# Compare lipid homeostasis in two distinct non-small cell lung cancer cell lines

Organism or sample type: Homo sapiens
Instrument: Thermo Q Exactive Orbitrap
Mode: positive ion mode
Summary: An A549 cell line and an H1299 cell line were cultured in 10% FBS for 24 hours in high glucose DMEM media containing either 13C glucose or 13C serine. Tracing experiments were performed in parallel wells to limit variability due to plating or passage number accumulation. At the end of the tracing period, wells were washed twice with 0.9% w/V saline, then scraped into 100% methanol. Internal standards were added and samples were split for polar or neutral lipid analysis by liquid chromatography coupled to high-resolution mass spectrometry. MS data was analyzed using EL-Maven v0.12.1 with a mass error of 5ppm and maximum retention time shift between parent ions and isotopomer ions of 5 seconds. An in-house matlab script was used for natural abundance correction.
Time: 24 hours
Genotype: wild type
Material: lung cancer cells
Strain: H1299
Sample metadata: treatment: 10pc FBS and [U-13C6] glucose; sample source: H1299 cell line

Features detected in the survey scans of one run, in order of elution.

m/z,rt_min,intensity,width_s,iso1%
802.560,12.99,3.1e5,5,-
752.522,13.00,1.8e6,5,41
757.543,13.00,1.6e6,8,-
813.544,13.00,1.6e6,12,39
859.595,13.00,1.5e6,9,57
698.533,13.00,1.4e6,6,-
699.537,13.00,1.2e6,5,-
635.579,13.00,9.1e5,9,-
645.613,13.00,5.8e5,8,-
756.539,13.00,5.4e5,4,-
726.660,13.00,5.4e5,7,-
663.255,13.00,5.1e5,4,-
896.612,13.00,4.3e5,10,-
712.489,13.00,3.6e5,7,-
671.282,13.00,3.4e5,5,-
644.569,13.00,3.3e5,4,-
646.576,13.01,4.8e5,5,-
911.632,13.01,4.1e5,7,-
975.928,13.01,3.6e5,13,-
1176.818,13.01,3.4e5,6,-
984.776,13.01,3.3e5,3,-
894.606,13.02,5.3e5,8,-
643.566,13.02,4.6e5,6,-
636.583,13.03,1.5e6,9,45
631.566,13.03,1.5e6,7,49
646.616,13.03,6.5e5,8,63
853.619,13.03,6.0e5,11,-
720.951,13.03,6.0e5,5,79
850.608,13.03,5.5e5,5,-
642.603,13.03,5.3e5,6,-
851.613,13.03,5.0e5,6,86
728.523,13.03,4.0e5,10,-
944.630,13.03,3.7e5,6,62
930.849,13.03,3.3e5,8,-
893.602,13.03,3.1e5,3,-
1094.890,13.03,3.1e5,7,-
634.576,13.04,1.7e6,9,-
644.610,13.04,7.4e5,6,-
848.601,13.04,5.7e5,8,-
643.606,13.04,5.3e5,6,-
1520.217,13.04,4.0e5,7,-
856.628,13.04,3.6e5,6,-
834.220,13.04,3.3e5,5,-
711.602,13.04,3.2e5,6,-
845.591,13.05,7.6e5,9,71
724.953,13.05,6.5e5,6,-
640.596,13.05,4.5e5,5,-
830.622,13.05,4.5e5,8,-
641.599,13.05,3.5e5,6,-
725.617,13.05,3.1e5,4,-
1516.205,13.06,6.9e5,5,60
1491.120,13.06,5.4e5,4,-
1490.117,13.06,3.5e5,4,-
816.575,13.06,2.4e6,16,-
633.573,13.06,8.5e5,9,-
822.593,13.06,5.8e5,8,-
796.603,13.06,4.5e5,3,-
805.577,13.06,4.3e5,16,-
831.624,13.06,4.1e5,7,-
891.596,13.06,3.7e5,5,-
1553.257,13.06,3.5e5,6,119
506.493,13.06,3.4e5,4,-
783.560,13.07,2.4e6,3,52
818.582,13.07,1.6e6,13,67
733.958,13.07,1.5e6,6,94
1527.169,13.07,1.5e6,6,111
792.591,13.07,1.1e6,3,-
788.576,13.07,8.5e5,3,-
1466.910,13.07,7.9e5,5,85
854.621,13.07,4.8e5,6,-
1493.126,13.07,4.7e5,5,98
1175.814,13.07,4.6e5,10,-
1521.221,13.07,3.9e5,6,-
720.608,13.07,3.3e5,4,-
801.620,13.07,3.1e5,4,-
1520.146,13.08,1.4e6,8,-
793.594,13.08,1.3e6,3,63
1522.153,13.08,1.1e6,6,82
791.588,13.08,1.1e6,3,-
789.581,13.08,9.7e5,4,-
890.656,13.08,8.9e5,6,-
1518.139,13.08,8.3e5,10,-
725.455,13.08,7.7e5,6,-
1584.200,13.08,5.2e5,5,-
855.625,13.08,5.2e5,9,-
686.598,13.08,5.0e5,4,-
862.555,13.08,5.0e5,4,50
684.592,13.08,4.6e5,4,-
805.636,13.08,4.5e5,4,-
849.605,13.08,4.0e5,8,-
1586.208,13.08,4.0e5,8,-
803.627,13.08,3.8e5,5,-
739.978,13.08,3.3e5,5,-
828.551,13.09,1.3e6,5,48
1578.180,13.09,7.2e5,8,-
1581.191,13.09,6.6e5,4,96
1570.153,13.09,5.9e5,5,59
792.683,13.09,4.6e5,6,80
744.995,13.09,3.7e5,4,129
715.615,13.09,3.3e5,3,-
